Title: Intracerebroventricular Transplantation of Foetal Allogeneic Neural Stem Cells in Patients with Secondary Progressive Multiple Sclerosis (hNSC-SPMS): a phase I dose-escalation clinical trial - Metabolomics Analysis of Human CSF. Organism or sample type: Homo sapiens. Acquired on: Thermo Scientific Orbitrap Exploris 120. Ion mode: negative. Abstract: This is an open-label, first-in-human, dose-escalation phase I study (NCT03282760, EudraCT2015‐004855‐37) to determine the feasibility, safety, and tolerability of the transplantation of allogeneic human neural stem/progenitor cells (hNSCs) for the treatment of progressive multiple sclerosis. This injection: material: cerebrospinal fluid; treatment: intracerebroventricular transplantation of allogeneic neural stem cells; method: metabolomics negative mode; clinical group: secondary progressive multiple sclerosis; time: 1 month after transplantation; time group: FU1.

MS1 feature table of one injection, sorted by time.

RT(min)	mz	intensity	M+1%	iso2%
2.31	731.140	4.8e5	-	-
2.31	166.994	3.0e5	-	-
2.31	180.034	1.9e5	-	-
2.31	361.278	1.1e5	-	-
2.31	168.989	9.3e4	-	-
2.32	715.126	2.4e5	65	40
2.32	248.582	1.7e5	-	-
2.32	121.030	1.3e5	-	-
2.32	955.121	1.2e5	-	-
2.32	417.268	8.5e4	-	-
2.32	100.934	8.1e4	-	-
2.32	300.085	8.1e4	-	-
2.32	463.059	7.6e5	32	-
2.32	87.009	2.7e5	-	-
2.32	391.019	2.0e5	-	-
2.32	655.068	1.4e5	-	-
2.32	455.268	6.9e4	-	-
2.32	729.142	1.1e6	56	-
2.32	269.212	4.2e5	25	-
2.32	594.123	3.1e5	-	-
2.32	283.049	2.4e5	-	-
2.32	597.117	2.0e5	-	-
2.32	506.052	1.3e5	-	-
2.32	342.173	1.3e5	-	-
2.32	820.563	1.1e5	-	-
2.32	256.846	1.1e5	-	-
2.32	702.597	1.0e5	-	-
2.32	261.985	8.3e4	-	-
2.32	135.042	7.6e4	-	-
2.33	197.155	3.2e5	-	-
2.33	732.140	2.0e5	-	-
2.33	418.344	1.9e5	-	-
2.33	256.236	1.5e5	-	-
2.33	733.117	1.3e5	-	-
2.33	588.342	1.2e5	-	-
2.33	545.264	7.5e4	-	-
2.33	499.072	1.2e6	-	-
2.33	501.069	7.4e5	-	-
2.33	445.085	6.6e5	34	-
2.33	221.155	5.6e5	-	-
2.33	705.097	5.3e5	50	63
2.33	463.095	4.8e5	-	-
2.33	943.184	3.7e5	77	83
2.33	253.075	1.7e5	-	-
2.33	732.117	1.6e5	-	-
2.33	367.223	1.5e5	-	-
2.33	653.048	1.2e5	-	-
2.33	527.092	1.2e5	-	-
2.33	143.991	1.1e5	-	-
2.33	158.871	1.1e5	-	-
2.33	902.522	8.6e4	-	-
2.33	160.937	7.9e4	-	-
2.33	180.957	7.5e4	-	-
2.34	669.121	5.4e5	55	52
2.34	82.954	2.8e5	-	-
2.34	333.138	2.8e5	-	-
2.34	930.133	2.6e5	-	-
2.34	525.041	1.7e5	-	-
2.34	163.040	1.3e5	-	-
2.34	372.294	1.1e5	-	-
2.34	405.286	9.5e4	-	-
2.34	114.936	9.0e4	-	-
2.34	466.310	6.7e4	-	-
2.34	173.046	6.6e4	-	-
2.34	515.450	4.3e5	-	-
2.34	84.951	1.1e5	-	-
2.34	92.928	1.0e5	-	-
2.34	348.203	8.3e4	-	-
2.34	118.970	7.5e4	-	-
2.34	450.298	7.4e4	-	-
2.35	485.020	1.2e6	31	57
2.35	509.064	9.4e5	-	-
2.35	333.228	8.4e5	-	-
2.35	413.015	7.7e5	-	-
2.35	436.041	7.0e5	-	-
2.35	507.031	7.0e5	-	-
2.35	357.013	5.6e5	-	-
2.35	216.854	4.9e5	-	-
2.35	377.039	4.9e5	-	-
2.35	437.060	2.9e5	-	-
2.35	659.027	1.6e5	48	-
2.35	340.203	1.4e5	-	-
2.35	157.123	1.3e5	-	-
2.35	146.035	7.2e4	-	-
2.36	449.098	1.2e6	-	-
2.36	427.050	2.7e5	-	-
2.36	313.042	1.3e5	-	-
2.36	358.993	1.3e5	-	-
2.36	897.153	1.3e5	-	-
2.36	343.267	8.8e4	-	-
2.36	134.047	8.2e4	-	-
2.36	377.022	7.0e4	-	-
2.36	359.010	7.0e4	-	-
2.36	355.249	1.4e5	-	-
2.36	284.268	1.0e5	-	-
2.36	956.151	1.0e5	75	-
2.36	594.375	9.9e4	-	-
2.36	391.125	8.2e4	-	-
2.37	311.169	1.3e6	-	-
2.37	515.450	8.0e5	32	-
2.37	389.040	7.1e5	25	-
2.37	515.067	4.4e5	39	47
2.37	441.066	2.7e5	-	-
2.37	327.094	2.1e5	-	-
2.37	237.044	1.6e5	-	-
2.37	267.158	1.5e5	-	-
2.37	653.088	1.5e5	-	-
2.37	440.069	1.4e5	-	-
2.37	822.117	1.0e5	57	-
2.37	464.113	9.8e4	-	-
2.37	542.086	9.5e4	-	-
2.37	934.128	7.2e4	-	-
2.37	317.001	7.0e4	-	-
2.37	358.013	7.0e4	-	-
2.37	307.200	6.8e4	-	-
2.37	325.184	1.0e6	-	-
2.37	803.160	2.3e5	69	49
2.37	536.381	2.2e5	-	-
2.37	804.106	2.2e5	-	-
2.37	66.010	1.3e5	-	-
2.37	344.175	1.3e5	-	-
2.37	534.354	1.2e5	-	-
2.37	673.150	9.2e4	-	-
2.37	581.050	9.1e4	-	-
2.37	790.145	9.0e4	-	-
2.37	159.942	8.6e4	-	-
2.37	490.999	8.4e4	-	-
2.37	179.056	7.7e4	-	-
2.37	223.082	7.1e4	-	-
2.37	559.039	5.4e5	37	56
2.37	806.135	4.4e5	70	64
2.37	646.131	3.8e5	-	-
2.37	586.058	2.7e5	-	-
2.37	297.244	2.2e5	-	-
2.37	445.113	1.8e5	-	-
2.37	468.989	1.4e5	-	-
2.37	789.144	1.1e5	-	-
2.37	485.271	7.1e4	-	-
2.38	431.301	4.4e5	-	-
2.38	68.996	3.4e5	-	-
2.38	881.083	1.2e5	-	-
2.38	793.168	1.2e5	-	-
2.38	300.030	9.5e4	-	-
2.38	677.549	8.9e4	-	-
2.38	635.037	8.2e5	-	-
2.38	599.060	7.9e5	-	-
2.38	637.034	5.7e5	-	-
2.38	677.449	1.1e5	-	-
2.39	519.104	9.3e5	42	22
2.39	645.130	6.3e5	-	-
2.39	647.127	3.9e5	60	28
2.39	672.149	2.5e5	-	-
2.39	509.261	1.5e5	-	-
2.39	585.529	1.3e5	-	-
2.39	595.102	8.7e5	-	-
2.39	467.232	2.5e5	-	-
2.39	408.269	1.8e5	-	-
2.40	247.044	1.0e6	-	-
2.40	169.034	6.1e5	-	-
2.40	300.026	5.5e5	-	-
2.40	484.996	3.7e5	-	-
2.40	135.971	2.9e5	-	-
2.40	167.020	2.7e5	-	-
2.40	74.990	2.3e5	-	-
2.40	114.949	1.7e5	-	-
2.40	157.087	1.3e5	-	-
2.40	359.047	7.0e5	-	-
2.40	275.054	3.4e5	-	-
2.40	156.945	2.6e5	-	-
2.40	593.122	2.5e5	-	-
2.40	169.834	2.5e5	-	-
2.40	150.989	2.3e5	-	-
2.40	520.393	2.3e5	-	-
2.40	507.085	2.2e5	-	-
2.40	393.105	2.1e5	-	-
2.40	217.854	1.6e5	-	-
2.40	119.947	1.6e5	-	-
2.40	393.296	1.6e5	-	-
2.40	613.559	1.6e5	-	-
2.40	201.957	1.4e5	-	-
2.41	409.254	5.2e5	-	-
2.41	596.102	4.5e5	54	-
2.41	669.175	3.7e5	54	-
2.41	823.115	1.8e5	-	-
2.41	88.004	1.5e5	-	-
2.41	199.170	1.4e5	-	-
2.41	277.184	1.3e5	-	-
2.41	593.373	3.3e5	-	-
2.41	221.121	2.1e5	-	-
2.41	285.244	1.6e5	-	-
2.41	503.065	1.3e6	-	-
2.41	433.066	1.1e6	-	-
2.41	509.101	1.0e6	-	-
2.41	523.116	9.7e5	-	-
2.41	228.966	8.9e5	-	-
2.41	445.085	7.6e5	-	-
2.41	581.031	7.2e5	-	-
2.41	313.042	3.7e5	-	-
2.41	455.048	3.2e5	-	-
2.42	539.093	1.1e6	35	-
2.42	531.046	8.3e5	22	-
2.42	92.022	7.6e5	-	-
2.42	453.037	6.9e5	-	-
2.42	662.056	6.5e5	-	-
2.42	305.964	5.5e5	-	-
2.42	232.925	5.1e5	-	-
2.42	495.049	5.0e5	-	-
2.42	306.961	3.6e5	-	-
2.42	954.123	2.0e5	-	-
2.42	629.125	1.9e5	-	-
2.43	387.061	5.4e5	-	-
2.43	465.110	4.9e5	-	-
2.43	467.054	4.1e5	-	-
2.43	241.063	8.1e5	-	-
2.43	745.192	6.6e5	-	-
2.43	166.047	6.2e5	-	-
2.43	583.029	5.7e5	-	-
2.43	227.059	4.9e5	-	-
2.43	225.032	4.3e5	-	-
2.43	783.093	3.8e5	-	-
2.43	785.054	3.6e5	58	-
2.43	431.033	3.5e5	-	-
2.43	653.086	2.7e5	-	-
2.43	226.029	2.4e5	-	-
2.43	525.041	2.4e5	-	-
2.43	821.116	2.3e5	-	-
2.43	269.212	1.7e5	-	-
2.43	66.010	1.5e5	-	-
2.43	127.897	1.5e5	-	-
2.44	242.056	1.1e6	-	-
2.44	726.179	3.6e5	-	-
2.44	611.384	3.3e5	63	-
2.44	611.329	2.1e5	-	-
2.44	822.116	2.0e5	-	-
2.44	250.145	1.3e6	-	-
2.44	505.051	6.5e5	51	40
2.44	655.068	4.6e5	51	-
2.44	211.046	3.9e5	-	-
2.44	321.063	2.9e5	-	-
2.45	745.118	1.3e6	55	33
2.45	317.072	1.1e6	-	-
2.45	74.991	1.1e6	-	-
2.45	533.352	8.7e5	29	-
2.45	167.044	8.2e5	-	-
2.45	300.026	7.9e5	-	-
2.45	150.013	7.1e5	-	-
2.45	781.095	5.5e5	-	-
2.45	465.307	5.2e5	26	-
2.45	782.096	4.6e5	-	-
2.45	93.001	4.4e5	-	-
2.45	226.025	3.8e5	-	-
2.45	716.996	3.7e5	-	-
2.45	784.093	3.5e5	43	-
2.45	167.837	2.7e5	-	-
2.45	469.292	2.5e5	-	-
2.45	617.482	2.3e5	-	-
2.45	563.249	2.1e5	-	-
2.45	594.376	2.0e5	-	-
2.45	819.137	1.9e5	-	-
2.45	589.336	1.8e5	-	-
2.45	215.033	1.5e5	-	-
2.45	241.039	8.5e5	-	-
2.45	602.112	2.8e5	-	-
2.45	423.306	2.7e5	-	-
2.45	161.046	2.6e5	-	-
2.45	167.020	2.3e5	-	-
2.45	115.004	2.3e5	-	-
2.45	728.176	2.2e5	-	-
2.45	953.123	2.1e5	-	-
2.45	160.937	1.7e5	-	-
2.45	282.995	1.5e5	-	-
2.45	118.918	1.2e5	-	-
2.46	483.041	3.5e5	-	-
2.46	243.053	2.4e5	-	-
2.46	523.062	1.0e6	39	-
2.46	509.101	6.7e5	-	-
2.46	228.966	6.4e5	-	-
2.46	445.085	6.4e5	-	-
2.46	302.005	5.2e5	-	-
2.46	303.003	5.1e5	-	-
2.46	597.081	4.1e5	-	-
2.46	503.066	4.1e5	-	-
2.46	560.039	3.9e5	-	-
2.46	581.031	1.7e5	-	-
2.46	474.388	1.4e5	-	-
2.46	114.949	1.4e5	-	-
2.46	93.021	1.4e5	-	-
2.46	731.067	1.1e6	73	51
2.46	421.309	6.8e5	-	-
2.46	417.286	5.6e5	-	-
2.46	587.339	4.7e5	46	-
2.46	727.179	2.3e5	-	-
2.46	586.058	2.0e5	-	-
2.46	159.943	1.5e5	-	-
2.46	583.029	1.5e5	-	-
2.47	529.466	1.1e6	-	-
2.47	607.443	5.1e5	-	-
2.47	673.563	3.9e5	-	-
2.47	857.092	3.8e5	82	102
2.47	883.349	3.3e5	-	-
2.47	433.012	3.0e5	-	-
2.47	299.259	7.3e5	-	-
2.47	135.971	2.2e5	-	-
2.47	127.897	8.5e4	-	-
2.48	217.854	1.6e5	-	-
2.48	943.184	1.0e5	-	-
2.48	955.121	1.0e5	-	-
2.48	381.260	9.9e4	-	-
2.48	126.936	7.8e4	-	-
2.48	430.103	1.3e5	-	-
2.48	100.934	1.2e5	-	-
2.48	110.976	7.0e4	-	-
2.49	316.057	3.3e5	-	-
2.49	659.027	3.1e5	-	-
2.49	661.025	1.0e5	-	-
2.49	427.067	7.3e5	13	-
2.49	450.093	6.3e5	24	20
2.49	375.024	3.8e5	-	-
2.49	317.055	3.0e5	-	-
2.49	357.068	2.9e5	-	-
2.49	785.054	2.6e5	53	62
2.49	301.041	1.9e5	-	-
2.49	637.034	1.2e5	-	-
2.49	471.264	1.1e5	-	-
2.49	367.222	8.4e4	-	-
2.49	467.123	8.3e4	-	-
2.50	116.972	1.9e5	-	-
2.50	372.065	1.0e5	-	-
2.50	377.021	9.2e4	-	-
2.50	693.302	8.2e4	-	-
2.50	226.007	2.2e5	-	-
2.50	775.202	1.6e5	-	-
2.50	945.182	9.3e4	-	-
2.50	171.832	8.1e4	-	-
2.50	201.906	7.0e4	-	-
2.50	477.129	6.7e4	-	-
2.50	341.174	1.3e6	-	-
2.50	445.085	6.0e5	-	-
2.50	366.223	5.5e5	-	-
2.50	343.171	5.5e5	17	-
2.50	367.215	2.7e5	-	-
2.50	271.228	2.4e5	-	-
2.50	512.362	2.3e5	-	-
2.50	269.212	1.7e5	-	-
2.50	462.116	1.6e5	-	-
2.50	932.130	1.5e5	-	-
2.50	392.318	1.3e5	-	-
2.50	160.937	1.1e5	-	-
2.50	535.413	1.1e5	-	-
2.50	353.200	9.6e4	-	-
2.50	342.173	8.9e4	-	-
2.50	526.203	8.8e4	-	-
2.50	583.029	8.8e4	-	-
2.50	401.141	8.4e4	-	-
2.50	261.985	8.2e4	-	-
2.50	241.072	7.9e4	-	-
2.50	311.981	7.1e4	-	-
2.50	551.363	7.1e4	-	-
2.51	327.094	2.8e5	-	-
2.51	613.076	1.8e5	-	-
2.51	512.057	1.2e5	-	-
2.51	520.393	1.2e5	-	-
2.51	121.029	9.3e4	-	-
2.51	361.278	7.7e4	-	-
2.51	535.135	7.1e4	-	-
2.51	257.176	6.6e4	-	-
2.51	493.069	8.9e5	36	20
2.51	559.039	8.0e5	-	-
2.51	510.060	5.3e5	-	-
2.51	561.035	4.4e5	-	-
2.51	487.034	3.5e5	23	-
2.51	451.057	2.5e5	-	-
2.51	248.582	1.5e5	-	-
2.51	563.033	9.8e4	-	-
2.51	393.296	9.0e4	-	-
2.51	513.087	8.3e4	-	-
2.52	367.262	1.3e6	21	-
2.52	645.130	1.3e6	54	60
2.52	357.014	1.0e6	19	14
2.52	579.125	3.4e5	47	28
2.52	259.119	2.8e5	-	-
2.52	277.130	2.6e5	-	-
2.52	723.109	2.0e5	66	59
2.52	180.034	1.7e5	-	-
2.52	377.290	1.7e5	-	-
2.52	446.084	1.5e5	-	-
2.52	157.123	1.0e5	-	-
2.52	565.109	8.8e4	-	-
2.52	133.992	7.9e4	-	-
2.52	391.315	1.2e6	-	-
2.52	555.481	8.7e5	35	-
2.52	263.202	8.1e5	-	-
2.52	417.341	6.0e5	30	-
2.52	525.201	2.7e5	-	-
2.52	593.497	2.4e5	-	-
2.52	672.149	2.3e5	54	-
2.52	633.459	2.0e5	-	-
2.52	385.146	2.0e5	-	-
2.52	307.189	1.8e5	-	-
2.52	299.202	1.8e5	-	-
